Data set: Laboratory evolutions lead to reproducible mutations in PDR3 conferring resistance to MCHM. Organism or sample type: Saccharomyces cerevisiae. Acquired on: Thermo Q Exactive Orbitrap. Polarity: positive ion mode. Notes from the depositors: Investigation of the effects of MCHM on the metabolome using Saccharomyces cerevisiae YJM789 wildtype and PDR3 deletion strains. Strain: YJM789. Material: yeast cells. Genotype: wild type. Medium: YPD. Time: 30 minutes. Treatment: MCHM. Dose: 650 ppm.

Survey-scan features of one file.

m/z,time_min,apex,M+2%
94.546,3.13,1.7e7,-
180.990,3.13,4.1e6,10
144.982,3.13,2.6e6,-
99.014,3.13,2.4e6,-
94.046,3.14,1.3e8,-
151.036,3.14,2.7e7,14
95.044,3.14,2.0e7,-
123.041,3.14,1.5e7,14
114.559,3.14,1.2e7,-
73.533,3.14,1.0e7,-
164.067,3.14,7.8e6,13
82.538,3.14,7.2e6,-
103.549,3.14,7.1e6,-
192.062,3.14,4.4e6,15
152.036,3.14,2.9e6,-
170.041,3.14,2.5e6,15
296.966,3.14,2.4e6,-
102.067,3.15,3.1e6,-
94.046,3.17,1.3e8,-
81.521,3.18,5.4e6,-
190.980,3.19,8.1e6,54
114.018,3.19,6.4e6,-
139.018,3.19,5.5e6,-
115.016,3.19,3.9e6,-
176.436,3.19,3.8e6,-
102.510,3.19,3.2e6,-
506.909,3.19,3.1e6,-
194.975,3.19,2.9e6,-
116.015,3.19,2.6e6,-
264.151,3.19,2.5e6,-
156.593,3.19,2.4e6,-
60.045,3.21,5.4e6,-
144.982,3.21,3.5e6,-
195.994,3.21,2.6e6,-
81.521,3.22,1.7e7,-
84.064,3.22,4.4e6,-
142.590,3.22,3.9e6,-
560.927,3.23,3.2e6,-
102.034,3.25,2.7e8,3
174.999,3.26,3.2e6,-
